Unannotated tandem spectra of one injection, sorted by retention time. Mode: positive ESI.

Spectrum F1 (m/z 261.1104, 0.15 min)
>40%: [261.110]
10-40%: [98.975	99.979	158.996]
<10%: [140.001	141.004	147.077	159.030	160.000	160.034	178.092	200.026	201.025	201.052	201.067	201.102	219.085	219.115	220.052	220.059	220.089	226.147	226.181	242.981	244.122	244.195	244.219]

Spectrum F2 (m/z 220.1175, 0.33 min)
>40%: [90.052	184.090	185.073	202.100]
10-40%: [72.043	98.021	116.030	121.061	124.071	139.070	142.080	149.054	167.064	185.108	203.082]
<10%: [55.019	67.052	70.028	79.053	85.026	85.061	93.066	95.046	97.061	103.071	113.056	125.055	130.045	131.049	139.102	160.083	166.079	174.052	174.106	203.116]

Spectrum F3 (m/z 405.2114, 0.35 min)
>40%: [388.205	405.217]
10-40%: [201.111	229.143	242.145	255.158	256.161	369.191	370.194	387.209	396.764]
<10%: [123.081	132.077	133.085	151.075	155.067	156.074	169.087	171.103	184.106	187.096	199.097	200.101	202.115	215.128	227.126	228.130	230.147	241.144	257.175	258.176	260.154	269.136	347.201	352.192	388.157]

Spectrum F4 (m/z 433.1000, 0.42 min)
>40%: [334.893	335.123	351.097	433.100]
10-40%: [136.940	138.939	234.918	236.915	332.894]
<10%: [176.877]

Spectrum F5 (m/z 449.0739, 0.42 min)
>40%: [351.097]
10-40%: [449.074]
<10%: [414.258]

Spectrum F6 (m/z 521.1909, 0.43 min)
>40%: [521.191]
10-40%: [486.314]
<10%: [171.101	229.142	230.146	257.174	258.180	316.219	428.269	485.316	504.325]

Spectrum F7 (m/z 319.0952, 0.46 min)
>40%: [136.940	221.034	319.095]
10-40%: [138.938]
<10%: [220.942	236.915	274.908]

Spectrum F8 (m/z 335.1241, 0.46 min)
>40%: [335.122]
10-40%: [300.223]
<10%: [119.089	126.102	129.092	130.093	136.939	138.938	150.134	168.150	171.102	172.104	176.876	186.108	190.114	192.903	214.153	219.171	220.181	234.917	236.916	237.051	237.092	240.164	253.081	257.176	258.176	275.080	290.883	299.185	299.214	300.189	317.213	317.229	318.201	318.234]

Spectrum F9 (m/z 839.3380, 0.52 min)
>40%: [453.168]
10-40%: [425.137	839.342]

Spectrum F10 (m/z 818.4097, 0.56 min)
>40%: [415.212	432.239]
10-40%: [119.086	387.181	404.208	818.415]
<10%: [281.137]

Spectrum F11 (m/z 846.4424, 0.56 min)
>40%: [415.211	432.237]
10-40%: [119.085	281.139	846.442]
<10%: [135.080]

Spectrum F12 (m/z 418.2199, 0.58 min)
>40%: [401.218]
10-40%: [119.086	120.089	201.110]
<10%: [121.093	229.142	287.188	383.239]

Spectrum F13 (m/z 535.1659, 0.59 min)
>40%: [453.168	500.330]
10-40%: [518.341	535.172]
<10%: [414.258	499.329]

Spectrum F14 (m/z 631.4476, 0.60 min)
>40%: [631.450]
10-40%: [437.195]
<10%: [59.055	89.061	100.110	101.095	103.075	129.095	131.108	133.084	145.086	145.121	147.101	159.138	177.113	191.129	203.166	205.141	216.130	217.103	217.120	305.233	415.208	438.188	453.180	459.177	569.299	596.368	622.934]

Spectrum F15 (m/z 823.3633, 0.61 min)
>40%: [437.195]
10-40%: [409.162	823.369]

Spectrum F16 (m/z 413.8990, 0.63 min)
>40%: [88.115	245.158	263.151	396.169	397.193	397.268]
10-40%: [100.110	119.082	133.071	361.266	379.169	396.308]
<10%: [89.063]

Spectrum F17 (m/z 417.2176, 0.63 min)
>40%: [119.086	120.089	417.219]
10-40%: [121.092]
<10%: [135.080	136.085]

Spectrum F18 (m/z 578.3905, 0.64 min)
>40%: [543.354]
10-40%: [315.216	485.311	578.391]
<10%: [229.143	287.185	457.282]

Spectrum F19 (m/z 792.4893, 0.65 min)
>40%: [415.212	432.238]
10-40%: [343.247	792.478]
<10%: [119.085	281.138	361.258]

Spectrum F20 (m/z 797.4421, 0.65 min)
>40%: [383.241	797.447]
10-40%: [437.194]
<10%: [453.169]

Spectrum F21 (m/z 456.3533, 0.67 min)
>40%: [439.324	456.351]
<10%: [59.051	89.061	101.097	103.077	115.113	133.085	145.122	159.137	173.153	189.147	203.161	217.182	375.322	385.310	403.319	421.328	447.823]

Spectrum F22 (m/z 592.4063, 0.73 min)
>40%: [557.368]
10-40%: [471.294	499.325	592.406]
<10%: [301.200	315.216	329.231	413.254	575.377]

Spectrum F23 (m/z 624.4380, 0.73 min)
>40%: [624.442]
<10%: [59.052	89.059	101.094	103.074	131.106	133.086	145.121	147.101	159.137	177.111	189.150	191.128	203.167	205.140	210.119	210.170	217.180	221.140	279.181	293.201	337.222	415.213	432.236	437.197	438.196	438.211	442.289	515.347	555.899	571.434	589.363	589.396	589.439	615.930	616.436]

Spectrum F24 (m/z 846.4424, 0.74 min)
>40%: [415.211]
10-40%: [119.086	432.238	846.442]
<10%: [281.139]

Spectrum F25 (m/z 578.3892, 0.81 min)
>40%: [543.354]
10-40%: [315.218	485.313	578.390]
<10%: [229.144	287.185	457.280]

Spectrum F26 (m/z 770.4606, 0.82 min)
>40%: [339.233	770.464]
10-40%: [283.170]
<10%: [415.212]

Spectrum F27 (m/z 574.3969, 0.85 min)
>40%: [539.360	557.366	574.393]
10-40%: [197.118	283.190	343.249	453.286]
<10%: [257.175	301.202	371.277	435.270	514.187]

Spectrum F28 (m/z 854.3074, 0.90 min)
>40%: [654.128	854.306]
10-40%: [610.142]
<10%: [672.140]

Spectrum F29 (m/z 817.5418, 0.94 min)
>40%: [617.180	817.544]
10-40%: [616.179]
<10%: [618.186]

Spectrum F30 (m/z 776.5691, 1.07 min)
>40%: [741.478]
10-40%: [485.311	513.346	616.176	617.180]
<10%: [229.144	257.174	427.263	571.387	683.439	759.480	759.505]

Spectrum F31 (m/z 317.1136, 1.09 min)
>40%: [317.116]
10-40%: [282.250	300.262]
<10%: [67.056	69.071	81.073	95.087	123.112	175.149	236.245	240.203	246.231	254.250	256.962	264.238	281.242	299.277]

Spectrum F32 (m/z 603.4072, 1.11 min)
>40%: [499.327	585.398]
10-40%: [329.228	413.250	586.400]
<10%: [243.161	257.174	311.217	315.213	325.223	343.239	343.254	344.248	482.323	568.378	568.399]

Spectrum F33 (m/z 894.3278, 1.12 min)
>40%: [616.176]
10-40%: [894.325]

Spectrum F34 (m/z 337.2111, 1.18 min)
>40%: [59.064	337.215]
<10%: [161.062	279.093]

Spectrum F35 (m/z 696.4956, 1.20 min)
>40%: [696.497]
10-40%: [636.162]
<10%: [59.051	89.060	101.058	115.113	133.085	145.125	159.137	173.159	177.115	191.129	203.162	205.148	217.179	235.152	249.176	261.202	263.200	337.221	387.786	407.297	519.140	581.548	592.176	636.126	654.163	660.431	661.455	679.324	687.973	687.990	688.484	694.277]

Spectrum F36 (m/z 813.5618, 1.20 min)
>40%: [813.567]
<10%: [89.063	115.116	133.086	191.134	197.131	205.152	217.179	274.279	275.276	291.215	339.240	340.236	363.285	371.207	398.327	399.332	515.374	533.379	542.305	567.334	614.167	616.173	617.188	618.184	628.541	753.336	759.310	805.070	810.871]

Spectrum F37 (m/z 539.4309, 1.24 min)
>40%: [503.407	504.412	521.419	539.430]
10-40%: [391.357	407.315	467.385	486.403	522.422]
<10%: [223.167	263.239	343.263	375.362	379.286	393.374	468.399	485.402]

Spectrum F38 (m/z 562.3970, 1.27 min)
>40%: [271.191	343.244	441.289	513.344	527.356	545.366]
10-40%: [185.119	257.175	469.321	545.412]
<10%: [171.105	239.167	289.206	527.407	544.401	560.611]

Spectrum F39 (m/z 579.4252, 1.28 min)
>40%: [579.426]
10-40%: [521.341	570.909]
<10%: [59.054	115.110	145.121	159.136	173.150	184.070	203.161	205.143	343.761	451.156	452.175	503.335	520.329	520.349	542.317	544.351	562.267	562.409	571.421	577.564]

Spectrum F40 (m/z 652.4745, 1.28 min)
>40%: [652.474]
10-40%: [643.964]
<10%: [59.053	89.064	101.059	133.084	145.126	159.137	159.146	161.119	177.115	184.073	203.162	217.181	255.187	283.166	333.257	351.238	508.253	520.337	531.362	539.314	566.322	567.305	567.327	569.332	574.334	592.233	592.354	594.306	616.250	617.171	617.473	635.377	635.466	650.384]

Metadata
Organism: Homo sapiens
Clinical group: Sudden Infant Death Syndrome
Material: postmortem serum
Method: positive mode
Dataset: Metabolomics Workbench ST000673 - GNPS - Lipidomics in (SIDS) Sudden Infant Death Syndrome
